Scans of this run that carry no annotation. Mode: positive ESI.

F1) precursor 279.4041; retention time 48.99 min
> 149.110(3591)
> 155.023(423)
> 201.227(1070)
> 205.133(3606)
> 219.152(9999)
> 223.123(257)
> 237.952(612)
> 262.143(467)

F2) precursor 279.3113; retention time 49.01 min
> 149.091(8725)
> 152.025(261)
> 167.148(235)
> 173.087(1143)
> 197.054(214)
> 201.132(2429)
> 205.188(3088)
> 219.172(9999)
> 221.055(470)
> 237.964(446)
> 243.207(425)
> 251.010(454)
> 261.250(526)
> 273.148(238)

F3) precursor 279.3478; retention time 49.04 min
> 149.145(4248)
> 201.103(970)
> 205.096(2096)
> 219.112(9999)
> 223.273(247)
> 255.867(227)

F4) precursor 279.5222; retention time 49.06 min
> 149.109(6240)
> 201.077(2333)
> 204.762(641)
> 205.160(3474)
> 206.081(282)
> 219.110(9999)
> 223.015(204)
> 250.927(268)
> 267.992(845)
> 273.961(225)

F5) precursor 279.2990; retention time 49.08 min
> 149.111(9999)
> 152.085(229)
> 167.120(306)
> 191.117(359)
> 201.168(854)
> 204.856(1515)
> 205.132(2002)
> 219.135(7416)
> 221.075(922)
> 237.054(416)
> 242.023(378)
> 250.992(494)
> 261.289(995)

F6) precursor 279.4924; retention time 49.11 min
> 149.109(4475)
> 201.106(1692)
> 205.028(1424)
> 205.191(227)
> 219.140(9999)
> 238.806(354)
> 255.961(257)

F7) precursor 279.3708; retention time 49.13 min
> 149.137(8988)
> 201.185(937)
> 204.964(2416)
> 205.149(850)
> 219.111(9999)
> 233.242(385)
> 243.242(730)
> 261.217(651)

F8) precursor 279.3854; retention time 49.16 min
> 149.090(5068)
> 173.148(608)
> 189.153(618)
> 201.093(1291)
> 204.925(1114)
> 205.173(848)
> 219.122(9999)
> 223.139(627)
> 225.242(384)
> 238.086(247)
> 251.087(614)
> 256.032(565)
> 261.210(222)

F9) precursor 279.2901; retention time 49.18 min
> 149.118(3723)
> 150.117(280)
> 201.246(619)
> 204.837(239)
> 205.172(1688)
> 215.132(763)
> 219.147(9999)
> 238.211(399)
> 261.212(333)

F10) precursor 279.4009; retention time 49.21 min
> 149.079(7582)
> 201.056(2485)
> 205.138(2231)
> 219.123(9999)
> 223.058(402)
> 236.992(237)
> 249.242(311)
> 251.039(305)
> 254.960(221)
> 255.898(224)
> 261.180(350)
> 276.930(457)

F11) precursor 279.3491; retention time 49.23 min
> 149.124(7499)
> 175.148(518)
> 187.179(231)
> 201.129(2490)
> 204.947(1175)
> 205.167(1854)
> 215.086(585)
> 219.153(9999)
> 233.086(310)
> 239.023(294)
> 243.180(487)
> 255.929(298)
> 261.148(532)
> 273.748(429)

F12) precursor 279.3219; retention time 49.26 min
> 137.148(485)
> 149.102(6205)
> 201.124(1863)
> 205.163(4316)
> 219.132(9999)
> 238.057(381)
> 243.117(672)
> 251.021(648)
> 256.087(357)
> 261.100(282)

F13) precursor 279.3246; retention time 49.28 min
> 149.124(4777)
> 201.137(2614)
> 205.111(2673)
> 219.110(9999)
> 267.868(400)

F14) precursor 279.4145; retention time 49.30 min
> 81.117(240)
> 149.116(4848)
> 189.179(380)
> 191.210(212)
> 201.056(1444)
> 205.132(3537)
> 219.118(9999)
> 223.148(335)
> 233.242(307)
> 250.990(205)
> 256.961(246)

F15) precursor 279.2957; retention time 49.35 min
> 149.165(4721)
> 201.184(1055)
> 204.197(216)
> 205.149(3484)
> 215.242(220)
> 219.103(9999)
> 251.052(244)

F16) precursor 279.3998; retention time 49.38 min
> 149.116(5839)
> 191.179(370)
> 197.117(237)
> 201.123(1276)
> 205.113(2524)
> 219.124(9999)
> 243.148(206)

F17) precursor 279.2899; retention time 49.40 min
> 149.100(8105)
> 167.082(804)
> 171.148(295)
> 173.135(413)
> 201.098(2846)
> 205.170(3464)
> 213.055(559)
> 219.134(9999)
> 223.169(1763)
> 238.059(204)
> 243.211(550)
> 249.273(280)
> 261.197(759)

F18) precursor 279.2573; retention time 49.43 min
> 149.127(9418)
> 171.086(422)
> 201.144(289)
> 204.224(669)
> 205.116(3091)
> 219.112(9999)
> 223.140(1128)
> 251.021(646)
> 256.023(465)
> 261.209(2098)

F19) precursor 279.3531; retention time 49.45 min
> 149.120(7421)
> 201.105(1228)
> 205.128(1510)
> 219.128(9999)
> 222.179(635)
> 233.212(419)
> 237.992(268)
> 249.148(245)

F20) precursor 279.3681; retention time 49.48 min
> 149.083(5883)
> 191.211(375)
> 201.079(1658)
> 205.066(2157)
> 205.231(421)
> 219.142(9999)
> 235.148(335)
> 255.905(318)
> 256.099(214)

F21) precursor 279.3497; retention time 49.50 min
> 149.139(6635)
> 201.153(2268)
> 205.107(2104)
> 209.211(267)
> 219.150(9999)

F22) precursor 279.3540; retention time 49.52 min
> 149.135(6830)
> 171.148(280)
> 191.898(359)
> 201.138(1361)
> 205.183(1628)
> 219.169(9999)
> 233.195(912)
> 261.259(474)

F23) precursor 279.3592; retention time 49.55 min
> 149.132(5639)
> 167.055(219)
> 201.086(981)
> 204.764(237)
> 205.094(2895)
> 215.211(518)
> 219.128(9999)
> 251.020(291)
> 261.211(284)

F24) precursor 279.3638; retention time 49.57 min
> 149.138(4753)
> 201.122(983)
> 205.080(2434)
> 219.091(9999)
> 243.165(235)

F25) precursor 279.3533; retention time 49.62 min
> 149.129(5971)
> 149.807(242)
> 201.116(920)
> 205.119(3662)
> 219.110(9999)
> 223.179(383)
> 243.242(275)
> 250.960(278)
> 256.148(438)
> 260.148(254)
> 261.211(285)

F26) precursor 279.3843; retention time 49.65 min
> 149.099(9999)
> 201.098(2052)
> 205.139(2270)
> 218.085(228)
> 219.142(8686)
> 221.242(248)
> 256.086(300)
> 261.187(380)

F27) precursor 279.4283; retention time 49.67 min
> 149.105(5615)
> 201.132(909)
> 205.128(3252)
> 219.104(9999)
> 220.211(267)
> 237.086(256)
> 261.182(283)

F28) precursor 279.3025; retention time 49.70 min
> 149.143(5805)
> 190.929(239)
> 201.111(1268)
> 205.148(1149)
> 219.134(9999)
> 222.242(260)
> 223.155(625)
> 256.034(441)

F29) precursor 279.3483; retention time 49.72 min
> 149.140(6738)
> 167.117(252)
> 201.131(2106)
> 205.143(4179)
> 219.160(9999)
> 238.008(649)
> 251.000(456)
> 262.142(752)

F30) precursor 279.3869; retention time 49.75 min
> 149.110(6450)
> 167.132(411)
> 201.176(1374)
> 205.167(3379)
> 219.196(9999)
> 233.117(638)
> 243.117(536)
> 250.961(265)
> 255.961(369)

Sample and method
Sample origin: Chlosyne lacinia
Extract: methanol:water 7:3
Material: pupae
Method: positive mode, ion trap
Dataset: C.lacinia e T. diversifolia
Accession: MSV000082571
